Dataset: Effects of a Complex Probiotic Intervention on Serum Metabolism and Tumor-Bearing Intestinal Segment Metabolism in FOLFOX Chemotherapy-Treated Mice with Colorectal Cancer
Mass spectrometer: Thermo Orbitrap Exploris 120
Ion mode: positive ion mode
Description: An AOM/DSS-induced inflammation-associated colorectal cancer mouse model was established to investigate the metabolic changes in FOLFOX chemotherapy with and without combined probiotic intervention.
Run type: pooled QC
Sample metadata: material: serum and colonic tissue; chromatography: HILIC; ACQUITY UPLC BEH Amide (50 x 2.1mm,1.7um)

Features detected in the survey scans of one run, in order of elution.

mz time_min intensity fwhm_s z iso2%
833.590 1.32 9.3e4 5 - -
112.050 1.33 6.8e5 6 - -
258.108 1.33 4.4e5 7 - -
684.203 1.33 3.7e5 60 - -
612.182 1.33 1.9e5 58 - -
132.455 1.33 1.5e5 20 - -
746.604 1.33 1.3e5 5 - -
456.404 1.33 1.3e5 11 - -
1001.075 1.33 1.1e5 7 - -
502.051 1.33 8.4e4 5 - -
1199.085 1.34 4.1e5 19 - -
984.073 1.34 2.9e5 22 - -
1189.099 1.34 2.6e5 19 - -
1071.081 1.34 1.2e5 7 - -
716.977 1.34 1.0e5 7 - -
263.102 1.35 7.2e5 3 - -
999.078 1.35 2.2e5 22 - -
313.545 1.35 1.4e5 11 - -
1090.078 1.35 1.3e5 5 - -
288.041 1.35 8.6e4 4 - -
1088.749 1.36 1.4e5 15 - -
143.081 1.36 1.3e5 6 - -
622.408 1.36 1.0e5 10 - -
953.579 1.36 1.0e5 7 - -
818.074 1.36 1.0e5 13 - -
208.097 1.36 8.9e4 8 - -
713.132 1.37 2.1e5 11 - -
452.394 1.37 1.4e5 9 - -
1086.752 1.37 1.3e5 11 - -
1089.414 1.37 1.3e5 4 - -
454.389 1.38 4.8e5 13 1 -
186.944 1.38 1.3e5 17 - -
244.190 1.38 1.2e5 3 - -
1069.085 1.38 1.1e5 7 - -
1195.588 1.38 1.0e5 11 - -
472.342 1.39 1.2e5 9 - -
157.076 1.39 9.6e4 7 - -
1088.083 1.40 1.8e5 15 - -
88.022 1.40 1.1e5 7 - -
113.046 1.40 7.6e4 5 - -
158.117 1.42 6.9e5 3 - -
980.745 1.42 1.6e5 15 - -
1086.086 1.42 1.4e5 21 - -
731.400 1.42 1.3e5 8 - -
822.069 1.42 1.1e5 5 - -
1141.086 1.42 8.9e4 5 - -
450.358 1.43 2.3e5 13 1 -
927.076 1.43 1.8e5 16 - -
976.085 1.43 1.1e5 7 - -
448.342 1.44 2.6e6 11 1 -
452.373 1.44 3.4e5 12 1 -
482.323 1.44 1.0e5 6 - -
1071.749 1.44 9.1e4 5 - -
226.082 1.45 1.6e6 6 1 -
1116.082 1.45 1.2e5 10 1 -
1071.081 1.45 1.2e5 3 - -
130.159 1.45 1.1e5 8 - -
1069.749 1.45 8.7e4 8 - -
87.044 1.46 2.9e5 3 - -
154.168 1.46 2.8e5 3 - -
170.970 1.46 1.3e5 15 - -
144.102 1.46 8.6e4 6 - -
997.747 1.47 1.8e5 24 - -
1070.417 1.47 1.5e5 5 - -
440.373 1.47 1.3e5 9 - -
208.071 1.47 8.6e4 4 - -
86.175 1.47 7.8e4 5 - -
428.374 1.48 2.7e6 10 1 5
775.574 1.48 1.7e6 11 1 -
979.414 1.48 1.4e5 13 - -
124.087 1.48 8.5e4 6 - -
90.410 1.49 9.0e5 3 - -
996.416 1.49 9.9e4 5 - -
728.004 1.49 6.8e4 5 - -
446.326 1.50 3.1e5 9 - -
819.737 1.50 9.4e4 8 - -
89.738 1.51 1.2e6 6 - -
116.045 1.51 9.8e5 5 - -
176.078 1.51 3.1e5 5 - -
203.015 1.51 2.9e5 6 - -
181.033 1.51 2.3e5 4 - -
290.129 1.51 1.9e5 4 - -
244.144 1.51 1.2e5 3 - -
594.376 1.51 1.1e5 9 - -
147.055 1.51 8.7e4 5 - -
228.196 1.51 8.3e4 4 - -
159.051 1.53 2.8e6 6 1 -
831.637 1.53 9.5e5 12 1 -
198.062 1.53 2.7e5 5 - -
807.562 1.53 2.6e5 8 - -
807.536 1.53 1.9e5 10 - -
89.290 1.53 1.8e5 11 - -
218.989 1.53 1.2e5 4 - -
98.071 1.53 8.7e4 7 - -
90.186 1.54 1.1e6 4 - -
89.514 1.54 6.6e5 13 - -
811.612 1.54 2.9e5 5 - -
978.749 1.54 1.5e5 19 - -
841.713 1.54 1.2e5 9 - -
89.402 1.54 1.1e5 7 - -
121.032 1.54 1.1e5 16 - -
149.071 1.54 7.9e4 3 - -
130.159 1.54 7.7e4 5 - -
166.072 1.55 2.1e6 5 1 -
90.521 1.55 1.0e6 4 - -
414.358 1.55 3.6e5 9 1 -
801.588 1.55 2.2e5 9 1 -
833.652 1.56 1.7e6 15 1 -
89.738 1.56 1.5e6 5 - -
89.849 1.56 7.6e5 10 - -
116.107 1.56 6.8e5 3 - -
422.326 1.56 6.8e5 9 1 -
829.619 1.56 5.4e5 12 1 -
89.625 1.56 3.2e5 13 - -
791.605 1.56 2.6e5 12 1 -
839.700 1.56 2.6e5 12 1 -
827.603 1.56 2.6e5 11 1 -
821.652 1.56 2.1e5 13 - -
412.342 1.56 1.8e5 9 - -
400.355 1.56 1.6e5 6 - -
998.413 1.56 1.5e5 23 - -
1116.084 1.56 8.9e4 5 - -
111.092 1.56 8.5e4 4 - -
779.605 1.57 8.6e5 12 1 -
819.638 1.57 1.8e5 12 1 -
277.216 1.57 1.4e5 13 - -
730.733 1.57 1.1e5 7 - -
821.735 1.57 7.5e4 6 - -
90.410 1.58 2.4e6 5 - -
835.666 1.58 1.8e6 12 1 20
78.399 1.58 1.1e6 4 - -
825.684 1.58 3.6e5 11 1 -
845.593 1.58 2.1e5 7 - -
711.151 1.58 1.1e5 4 - -
88.064 1.58 9.2e4 6 - -
102.128 1.59 3.2e6 22 1 -
271.092 1.59 5.3e5 6 1 -
827.702 1.59 4.2e5 10 1 -
851.638 1.59 3.4e5 8 1 -
155.054 1.59 2.2e5 4 - -
849.625 1.59 1.8e5 7 1 -
976.084 1.59 1.3e5 5 - -
366.548 1.59 1.1e5 15 - -
144.102 1.59 9.9e4 7 - -
830.680 1.59 8.7e4 4 - -
133.072 1.60 1.0e6 5 - -
793.621 1.60 6.6e5 9 1 -
78.175 1.60 3.4e5 5 - -
731.400 1.60 1.4e5 10 - -
820.405 1.60 1.3e5 9 - -
810.655 1.62 3.1e6 32 - -
90.186 1.62 1.8e6 7 - -
90.521 1.62 1.3e6 7 - -
90.297 1.62 9.2e5 9 - -
90.633 1.62 3.1e5 9 - -
88.853 1.62 2.7e5 11 - -
735.628 1.62 2.2e5 11 - -
743.546 1.62 1.4e5 6 - -
88.964 1.62 1.3e5 8 - -
822.654 1.62 1.1e5 11 - -
384.310 1.62 9.9e4 7 - -
89.962 1.63 2.1e5 10 - -
1086.752 1.63 1.4e5 5 - -
416.556 1.63 1.2e5 4 - -
709.603 1.63 1.1e5 4 - -
364.552 1.63 1.0e5 4 - -
724.012 1.63 7.7e4 5 - -
394.295 1.64 9.1e5 7 1 -
464.386 1.64 1.9e5 9 - -
705.671 1.64 1.8e5 7 - -
720.608 1.64 1.3e5 7 - -
790.676 1.64 1.1e5 5 - -
421.549 1.64 9.0e4 7 - -
781.621 1.65 2.3e6 11 1 -
396.311 1.65 1.8e6 9 1 -
798.656 1.65 7.3e5 11 - -
78.511 1.65 6.7e5 8 - -
87.295 1.65 6.3e5 11 - -
87.407 1.65 2.9e5 11 - -
386.326 1.65 2.7e5 7 - -
205.086 1.65 1.4e5 25 - -
712.985 1.65 1.4e5 5 - -
78.622 1.65 1.3e5 7 - -
927.073 1.65 1.1e5 4 - -
1109.594 1.65 1.0e5 9 - -
391.284 1.65 9.8e4 5 - -
713.004 1.65 9.2e4 5 - -
87.519 1.65 8.3e4 4 - -
78.175 1.66 1.6e6 3 - -
78.287 1.66 6.9e5 3 - -
130.065 1.66 6.6e5 4 - -
312.130 1.66 1.4e5 4 - -
285.036 1.66 8.2e4 9 - -
81.290 1.67 1.4e6 3 - -
88.112 1.67 1.9e5 8 - -
981.409 1.67 1.7e5 6 - -
286.044 1.67 1.1e5 6 - -
139.050 1.69 5.9e5 5 - -
100.039 1.69 4.2e5 31 - -
130.050 1.69 3.1e5 7 - -
81.066 1.70 2.0e6 3 - -
79.008 1.70 1.0e6 13 - -
118.032 1.70 1.0e6 21 - -
112.050 1.70 8.4e5 4 - -
713.036 1.70 5.4e5 5 - -
264.108 1.70 4.5e5 2 - -
128.070 1.70 4.2e5 13 - -
99.092 1.70 3.1e5 9 - -
717.030 1.70 2.4e5 5 - -
677.559 1.71 2.1e6 3 1 -
771.638 1.71 1.7e6 5 1 -
797.653 1.71 1.4e6 11 - -
773.652 1.71 1.3e6 6 1 -
84.181 1.71 8.3e5 4 - -
708.597 1.71 8.3e5 15 - -
166.072 1.71 8.2e5 4 - -
802.686 1.71 7.9e5 11 - -
834.597 1.71 7.3e5 11 - -
80.842 1.71 6.5e5 3 - -
811.610 1.71 6.2e5 3 - -
739.576 1.71 5.8e5 3 - -
769.616 1.71 5.8e5 2 - -
84.405 1.71 4.2e5 2 - -
84.292 1.71 4.0e5 3 - -
87.071 1.71 3.9e5 7 - -
769.561 1.73 2.5e6 3 1 -
76.618 1.73 2.3e6 2 - -
787.606 1.73 2.1e6 11 - -
81.177 1.73 1.6e6 5 - -
782.567 1.73 1.6e6 11 1 -
751.574 1.73 1.6e6 4 1 -
298.114 1.73 1.4e6 5 - -
767.542 1.73 1.3e6 4 - -
115.086 1.73 1.1e6 5 - -
744.534 1.73 9.9e5 7 - -
81.513 1.73 8.6e5 4 - -
1084.824 1.73 7.8e5 5 2 -
358.295 1.73 7.2e5 3 - -
803.663 1.73 5.2e5 3 - -
392.279 1.73 4.6e5 7 - -
78.063 1.74 3.2e6 3 - -
739.512 1.74 1.7e6 7 - -
781.553 1.74 9.6e5 3 - -
126.066 1.74 9.5e5 7 - -
82.393 1.74 9.4e5 5 - -
1079.862 1.74 8.4e5 3 2 -
807.569 1.74 7.7e5 9 - -
536.406 1.74 7.6e5 5 - -
79.844 1.74 4.7e5 5 - -
526.430 1.74 4.0e5 8 - -
274.274 1.74 3.5e5 4 - -
79.733 1.75 1.2e6 5 - -
174.102 1.75 1.0e6 5 - -
175.896 1.75 1.0e6 7 - -
784.585 1.75 8.6e5 11 - -
777.494 1.75 8.0e5 7 - -
713.557 1.75 7.1e5 7 - -
155.174 1.75 5.7e5 4 - -
175.891 1.75 5.4e5 7 - -
86.096 1.75 4.8e5 13 - -
789.624 1.75 4.6e5 3 - -
84.081 1.75 3.6e5 47 - -
1065.850 1.76 2.3e6 5 2 -
1073.834 1.76 1.9e6 5 2 -
302.214 1.76 1.9e6 6 1 -
76.729 1.76 1.7e6 3 - -
1076.840 1.76 1.1e6 5 1 -
550.328 1.76 7.3e5 5 - -
724.057 1.76 7.1e5 4 - -
808.584 1.76 6.2e5 9 - -
383.789 1.76 5.3e5 7 - -
728.522 1.76 5.2e5 5 - -
610.184 1.76 4.7e5 68 - -
356.279 1.76 4.3e5 6 - -
130.159 1.76 3.9e5 10 - -
82.504 1.76 3.8e5 6 - -
281.150 1.76 2.8e5 4 - -
78.510 1.77 1.3e6 6 - -
182.048 1.77 1.3e6 3 - -
80.618 1.77 1.2e6 7 - -
687.542 1.77 1.2e6 7 - -
176.018 1.77 1.1e6 5 - -
721.542 1.77 9.1e5 5 - -
699.540 1.77 7.5e5 7 - -
761.628 1.77 7.1e5 3 - -
176.142 1.77 3.0e5 5 - -
714.564 1.78 1.6e6 6 - -
724.549 1.78 1.5e6 6 - -
371.264 1.78 1.3e6 6 2 -
703.082 1.78 1.3e6 7 3 -
740.520 1.78 8.9e5 7 - -
636.496 1.78 8.0e5 6 - -
811.602 1.78 7.6e5 8 - -
76.841 1.78 5.6e5 5 - -
779.498 1.78 5.5e5 5 - -
176.146 1.78 5.1e5 6 - -
621.494 1.78 5.0e5 5 - -
80.729 1.78 4.9e5 7 - -
410.290 1.78 4.1e5 5 - -
508.376 1.79 2.5e6 6 1 -
76.730 1.79 2.4e6 3 - -
711.543 1.79 1.9e6 7 1 -
727.515 1.79 1.2e6 7 - -
1136.673 1.79 1.2e6 4 - -
391.777 1.79 7.5e5 5 - -
622.478 1.79 7.2e5 6 - -
1113.685 1.80 1.8e6 5 - -
632.947 1.80 1.0e6 3 - -
634.482 1.80 7.9e5 5 - -
75.172 1.80 6.0e5 5 - -
283.173 1.80 4.7e5 4 - -
114.091 1.80 3.0e5 4 - -
75.061 1.81 1.6e6 6 - -
247.107 1.81 1.2e6 2 - -
590.381 1.81 5.9e5 5 - -
118.634 1.81 4.9e5 3 - -
151.032 1.81 3.7e5 3 - -
264.107 1.81 3.0e5 5 - -
506.360 1.82 2.5e6 4 1 -
494.361 1.82 2.2e6 5 1 -
342.264 1.82 2.1e6 5 1 -
673.526 1.82 1.8e6 5 1 -
697.524 1.82 1.0e6 5 - -
661.527 1.82 9.6e5 6 - -
525.425 1.82 8.8e5 3 - -
1129.809 1.82 8.4e5 3 - -
827.663 1.82 6.8e5 6 - -
70.065 1.82 5.7e5 12 - -
116.415 1.82 5.4e5 3 - -
131.093 1.82 4.3e5 3 - -
594.449 1.84 3.4e6 5 1 -
1003.709 1.84 1.1e6 3 1 -
1001.692 1.84 9.7e5 3 - -
604.432 1.84 9.0e5 5 - -
647.511 1.84 8.5e5 5 1 -
116.191 1.84 5.9e5 4 - -
438.321 1.84 4.1e5 3 - -
829.677 1.85 2.0e6 7 1 -
831.694 1.85 2.0e6 7 1 -
115.968 1.85 1.3e6 3 - -
181.028 1.85 1.2e6 11 - -
504.345 1.85 1.1e6 3 - -
1103.794 1.85 9.6e5 3 - -
165.051 1.85 8.7e5 11 - -
1101.780 1.85 7.6e5 3 - -
592.435 1.85 6.9e5 4 - -
602.416 1.85 6.4e5 3 - -
115.855 1.85 4.2e5 3 - -
142.035 1.85 4.1e5 6 - -
384.273 1.85 3.9e5 3 - -
128.070 1.85 3.5e5 5 - -
85.076 1.85 3.4e5 4 - -
130.587 1.85 3.1e5 3 - -
1029.686 1.86 2.9e6 4 1 -
508.340 1.86 2.6e6 5 1 -
751.461 1.86 1.8e6 3 - -
975.679 1.86 1.3e6 3 1 -
999.679 1.86 1.3e6 3 - -
521.291 1.86 1.3e6 3 - -
1027.665 1.86 1.1e6 4 1 -
199.001 1.86 1.1e6 13 - -
1099.765 1.86 1.1e6 3 - -
532.337 1.86 9.5e5 3 - -
618.308 1.86 8.2e5 3 - -
578.393 1.86 6.0e5 3 - -
1053.177 1.86 5.7e5 4 - -
130.061 1.86 3.0e5 3 - -
478.328 1.87 3.2e6 4 - -
1005.687 1.87 3.0e6 4 1 -
455.187 1.87 2.7e6 3 - -
1013.653 1.87 2.5e6 3 1 -
1037.654 1.87 2.3e6 5 1 -
112.964 1.87 1.8e6 3 - -
228.098 1.87 1.8e6 4 - -
521.394 1.87 1.6e6 3 - -
566.416 1.87 1.5e6 5 - -
1045.628 1.87 1.5e6 5 1 -
596.372 1.87 1.2e6 4 - -
184.077 1.87 1.2e6 5 - -
985.660 1.87 1.1e6 3 - -
158.012 1.87 1.0e6 12 - -
598.387 1.87 1.0e6 3 - -
600.400 1.87 1.0e6 5 - -
130.086 1.87 7.4e5 5 - -
1058.647 1.87 5.7e5 3 - -
128.082 1.87 5.3e5 13 - -
98.975 1.87 4.8e5 9 - -
127.031 1.87 4.8e5 3 - -
100.039 1.87 4.2e5 7 - -
124.337 1.87 3.0e5 3 - -
464.312 1.88 3.1e6 5 - -
110.186 1.88 2.7e6 4 - -
140.002 1.88 2.2e6 12 - -
997.625 1.88 1.9e6 3 1 -
110.298 1.88 1.3e6 3 - -
594.486 1.88 1.3e6 4 1 -
961.660 1.88 9.8e5 5 - -
115.631 1.88 9.5e5 4 - -
576.399 1.88 9.5e5 3 - -
124.086 1.88 8.0e5 6 - -
